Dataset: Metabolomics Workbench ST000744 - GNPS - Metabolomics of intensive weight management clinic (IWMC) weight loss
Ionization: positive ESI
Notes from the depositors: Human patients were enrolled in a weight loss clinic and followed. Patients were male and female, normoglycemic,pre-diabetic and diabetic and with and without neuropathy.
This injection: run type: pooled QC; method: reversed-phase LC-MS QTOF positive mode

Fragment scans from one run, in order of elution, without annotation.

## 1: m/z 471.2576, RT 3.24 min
59.063 [2.71] 97.104 [1.33] 171.137 [1.76] 323.211 [0.60] 327.287 [2.74] 328.288 [2.13] 328.306 [6.70] 329.221 [2.44] 351.309 [1.26] 408.377 [2.04] 408.395 [1.36] 411.233 [4.77] 411.277 [0.68] 411.316 [1.36] 411.329 [2.05] 413.261 [22.61] 418.381 [10.17] 436.301 [0.70] 436.368 [2.71] 436.388 [7.28] 454.215 [5.02] 454.311 [2.87] 454.392 [8.24] 471.254 [100.00]

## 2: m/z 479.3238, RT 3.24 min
59.062 [18.23] 88.112 [7.98] 89.119 [3.15] 119.085 [0.78] 309.208 [7.67] 338.207 [1.75] 377.124 [0.93] 419.216 [3.91] 419.241 [3.18] 443.270 [4.77] 443.328 [0.50] 443.348 [0.50] 443.380 [2.26] 461.391 [1.03] 477.799 [1.04] 479.321 [100.00]

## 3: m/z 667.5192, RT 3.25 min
219.182 [0.84] 301.148 [1.12] 309.210 [13.15] 323.227 [24.90] 324.228 [0.73] 341.242 [0.89] 383.245 [4.01] 383.269 [1.26] 607.499 [31.91] 614.492 [1.00] 649.489 [0.82] 650.343 [0.93] 665.372 [0.83] 667.519 [100.00]

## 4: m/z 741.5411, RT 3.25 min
59.064 [22.90] 184.072 [34.65] 397.279 [25.46] 413.271 [60.57] 463.359 [27.49] 659.315 [65.58] 681.381 [22.23] 681.440 [100.00] 681.472 [22.23] 681.531 [44.45] 705.404 [45.22]

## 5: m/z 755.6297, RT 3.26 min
219.175 [3.91] 329.236 [33.51] 411.267 [24.08] 413.268 [26.82] 443.240 [11.11] 471.238 [11.46] 471.350 [5.73] 657.439 [20.30] 695.513 [96.45] 695.548 [20.88] 755.640 [100.00]

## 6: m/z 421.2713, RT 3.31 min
59.070 [2.83] 71.085 [4.14] 89.058 [3.48] 112.997 [21.36] 169.026 [98.37] 256.970 [3.94] 317.066 [8.75] 339.216 [30.55] 361.147 [4.67] 386.116 [7.24] 403.347 [3.70] 403.371 [24.67] 404.261 [9.88] 404.333 [8.64] 421.277 [100.00]

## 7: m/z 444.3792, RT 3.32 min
59.062 [42.78] 88.112 [1.64] 121.101 [1.45] 125.098 [0.98] 139.110 [2.58] 149.090 [1.07] 163.146 [1.12] 185.118 [8.64] 217.962 [1.94] 227.201 [1.32] 309.207 [2.31] 310.201 [13.24] 310.220 [3.60] 323.223 [13.38] 324.231 [46.77] 325.239 [4.74] 345.286 [1.36] 363.328 [3.34] 363.363 [1.67] 367.326 [3.36] 381.378 [4.28] 383.950 [2.57] 384.230 [2.57] 384.255 [9.44] 384.274 [1.72] 384.299 [2.58] 386.320 [6.02] 409.359 [24.52] 427.280 [3.62] 427.368 [6.03] 427.387 [5.43] 444.379 [100.00]

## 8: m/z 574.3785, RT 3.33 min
104.108 [1.58] 146.982 [2.82] 149.023 [39.43] 205.086 [26.22] 277.215 [6.97] 279.159 [72.17] 279.232 [6.78] 296.183 [4.23] 296.197 [1.57] 369.328 [2.24] 373.331 [1.90] 515.311 [25.61] 521.445 [2.08] 539.451 [8.37] 557.456 [33.52] 574.385 [100.00]

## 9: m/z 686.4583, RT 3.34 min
113.132 [2.52] 149.023 [27.83] 167.033 [8.36] 205.086 [8.18] 261.148 [4.11] 279.159 [36.23] 391.284 [100.00] 408.310 [6.67]

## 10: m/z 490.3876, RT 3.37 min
59.064 [2.67] 83.087 [2.19] 88.115 [2.01] 100.113 [30.40] 111.040 [2.25] 143.069 [1.28] 151.071 [2.63] 217.105 [6.30] 279.150 [1.34] 313.272 [23.45] 313.294 [4.73] 391.283 [4.23] 414.324 [5.44] 432.339 [3.33] 432.362 [19.60] 441.322 [2.24] 455.335 [58.98] 455.389 [2.28] 473.303 [11.63] 490.394 [100.00]

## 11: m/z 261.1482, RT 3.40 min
88.117 [12.23] 98.977 [100.00] 98.994 [12.96] 99.980 [19.31] 139.998 [15.42] 140.009 [7.71] 158.989 [4.11] 160.003 [40.04] 160.035 [24.72] 200.059 [13.82] 200.967 [13.85] 201.036 [9.23] 201.068 [13.85]

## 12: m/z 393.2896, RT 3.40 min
71.086 [7.47] 72.090 [2.94] 113.134 [3.83] 114.139 [2.60] 149.023 [94.38] 150.025 [86.82] 151.027 [48.95] 167.033 [9.03] 168.036 [11.99] 169.038 [8.05] 279.157 [3.62] 280.169 [11.66] 281.168 [8.92] 376.327 [2.10] 393.292 [100.00]

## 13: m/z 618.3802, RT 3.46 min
88.113 [12.87] 163.109 [0.68] 276.095 [0.59] 301.127 [0.77] 338.246 [1.48] 400.159 [2.68] 438.203 [0.62] 456.220 [0.57] 506.186 [2.28] 506.207 [0.67] 531.263 [1.44] 558.165 [0.84] 558.448 [0.84] 562.246 [0.63] 562.276 [3.95] 600.305 [0.66] 618.378 [100.00]

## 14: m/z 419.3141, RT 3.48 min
57.072 [38.93] 71.087 [21.74] 85.101 [17.83] 127.150 [65.37] 149.018 [47.20] 149.032 [100.00] 153.056 [31.89] 167.041 [66.61] 402.350 [77.54] 419.310 [79.14]

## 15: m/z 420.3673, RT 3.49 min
101.063 [2.50] 325.037 [2.27] 338.196 [3.48] 385.333 [100.00] 403.343 [61.47] 420.363 [15.42]

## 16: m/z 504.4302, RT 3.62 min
59.063 [2.50] 149.021 [2.17] 165.091 [4.58] 313.270 [2.09] 327.293 [2.57] 353.217 [2.82] 391.287 [3.98] 428.366 [100.00] 446.377 [51.86] 469.357 [11.52] 487.294 [2.61] 504.427 [66.26]

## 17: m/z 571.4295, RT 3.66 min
59.061 [0.76] 89.061 [4.39] 133.087 [4.91] 177.113 [3.04] 208.133 [0.78] 221.141 [1.73] 221.152 [0.80] 239.140 [0.83] 255.233 [1.93] 275.193 [0.67] 283.170 [0.90] 293.220 [0.69] 301.131 [1.17] 321.250 [1.69] 341.342 [1.32] 353.219 [2.02] 397.237 [1.07] 413.262 [13.93] 428.257 [0.83] 433.339 [5.45] 451.347 [4.09] 490.461 [3.27] 500.458 [1.50] 500.479 [0.60] 508.486 [2.73] 518.472 [4.18] 527.229 [2.06] 536.467 [0.73] 536.486 [1.25] 547.345 [0.94] 554.454 [0.95] 554.484 [5.17] 562.910 [15.36] 563.412 [0.64] 563.422 [1.59] 571.430 [100.00]

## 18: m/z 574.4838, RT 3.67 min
149.023 [45.36] 161.134 [1.73] 205.086 [35.72] 265.205 [2.19] 277.216 [15.71] 279.159 [79.79] 279.233 [18.49] 369.313 [2.20] 415.350 [2.51] 451.362 [1.87] 459.350 [2.08] 469.358 [2.15] 473.364 [7.19] 475.383 [1.92] 514.241 [1.75] 521.443 [6.70] 539.450 [12.44] 557.459 [83.84] 574.480 [100.00]

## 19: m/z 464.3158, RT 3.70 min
74.097 [38.38] 165.092 [7.28] 181.022 [7.22] 423.326 [19.78] 429.361 [3.03] 446.371 [2.17] 446.404 [2.78] 447.288 [100.00] 447.386 [4.95] 464.316 [34.74]

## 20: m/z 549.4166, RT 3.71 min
89.059 [3.85] 119.084 [2.46] 133.085 [3.97] 177.112 [3.00] 199.124 [1.12] 204.979 [4.08] 221.133 [1.97] 243.167 [0.93] 273.126 [2.96] 279.228 [1.00] 309.197 [1.05] 317.108 [13.68] 335.122 [1.82] 341.348 [4.28] 355.787 [1.12] 377.140 [7.72] 384.324 [1.17] 406.250 [6.54] 412.198 [1.61] 414.766 [1.21] 447.400 [0.84] 489.255 [36.33] 514.441 [2.25] 531.437 [2.14] 531.447 [0.92] 532.262 [3.82] 532.282 [6.80] 532.327 [1.38] 532.397 [3.21] 532.452 [6.27] 540.898 [21.73] 541.394 [0.92] 541.412 [2.31] 541.427 [1.39] 547.730 [1.86] 549.418 [100.00]

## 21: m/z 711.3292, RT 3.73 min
59.062 [100.00] 266.986 [74.03] 301.151 [18.51] 321.228 [9.56] 413.264 [10.84] 413.289 [16.25] 416.231 [10.87] 433.364 [40.70] 583.103 [38.61] 591.377 [25.92] 651.257 [20.40] 651.305 [88.44] 651.357 [13.61] 675.361 [41.57]

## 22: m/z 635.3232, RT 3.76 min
59.062 [2.98] 163.113 [2.31] 215.144 [0.51] 219.174 [4.43] 223.048 [1.20] 241.189 [0.60] 271.199 [2.66] 279.109 [0.64] 291.231 [0.79] 335.182 [0.84] 355.204 [1.52] 357.290 [0.87] 361.093 [2.19] 467.138 [6.85] 523.169 [0.88] 523.200 [15.72] 573.175 [0.83] 575.302 [0.83] 575.460 [1.38] 579.269 [16.92] 603.489 [0.57] 618.456 [2.58] 635.326 [100.00]

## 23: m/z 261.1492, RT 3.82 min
59.060 [6.78] 98.975 [100.00] 99.972 [13.23] 99.981 [6.62] 140.001 [36.54] 141.013 [57.62] 141.046 [15.72] 158.992 [25.04] 159.029 [22.24] 159.973 [5.58] 159.998 [39.05] 160.032 [22.32] 201.063 [25.02] 202.109 [25.09]

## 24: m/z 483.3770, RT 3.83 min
59.064 [4.94] 80.058 [1.92] 88.116 [1.51] 89.058 [4.77] 133.085 [9.19] 177.103 [2.14] 177.113 [2.75] 199.127 [1.51] 221.134 [1.59] 265.172 [1.75] 309.197 [1.41] 340.207 [9.89] 341.354 [8.91] 353.214 [3.02] 447.426 [4.53] 459.289 [3.45] 466.332 [5.79] 466.350 [9.26] 474.862 [57.57] 475.378 [3.51] 483.376 [100.00]

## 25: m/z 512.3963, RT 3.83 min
88.115 [4.36] 99.120 [2.47] 121.099 [4.09] 123.119 [4.13] 141.048 [2.94] 167.064 [2.40] 177.094 [15.37] 177.161 [3.30] 207.101 [2.67] 239.147 [2.87] 317.329 [5.52] 323.337 [3.34] 327.206 [14.01] 335.327 [3.41] 335.339 [3.32] 361.319 [8.25] 361.346 [3.53] 363.320 [12.40] 371.336 [7.17] 379.355 [24.83] 389.346 [12.23] 407.337 [2.50] 407.352 [5.63] 421.370 [41.26] 431.348 [5.79] 433.363 [5.16] 449.362 [13.79] 449.380 [3.94] 459.338 [3.99] 463.371 [5.34] 467.376 [37.13] 477.223 [4.06] 477.345 [9.48] 477.363 [18.57] 495.372 [43.46] 512.396 [100.00]

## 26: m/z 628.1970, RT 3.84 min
207.031 [5.70] 223.061 [22.77] 241.075 [3.50] 266.997 [18.04] 281.050 [17.99] 297.081 [6.52] 341.015 [16.85] 355.068 [82.47] 371.101 [100.00] 389.108 [2.28] 429.088 [13.61] 445.118 [26.73] 593.151 [6.10] 593.174 [3.78] 611.177 [2.56] 628.194 [77.20]

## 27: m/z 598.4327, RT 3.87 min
320.211 [3.11] 405.374 [100.00] 429.375 [9.17] 509.473 [3.11] 527.476 [19.45] 538.348 [2.08] 545.383 [16.70] 545.484 [13.00] 545.508 [8.11] 563.507 [28.12] 581.407 [19.34] 581.516 [16.38] 598.438 [84.23]

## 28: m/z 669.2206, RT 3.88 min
59.062 [12.02] 279.104 [1.00] 279.151 [0.52] 413.262 [0.82] 609.299 [0.57] 609.363 [1.72] 633.427 [1.36] 652.370 [1.13] 652.405 [0.79] 652.501 [0.59] 669.224 [100.00]

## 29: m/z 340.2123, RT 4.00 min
59.058 [1.15] 69.069 [0.80] 123.116 [1.66] 128.052 [16.63] 160.022 [3.46] 162.039 [4.23] 298.960 [0.86] 305.171 [1.74] 323.165 [2.69] 323.217 [2.24] 323.295 [3.13] 340.214 [100.00]

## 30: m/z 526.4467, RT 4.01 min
88.113 [34.08] 413.279 [8.18] 491.465 [6.70] 508.360 [4.54] 509.400 [11.36] 526.451 [100.00]
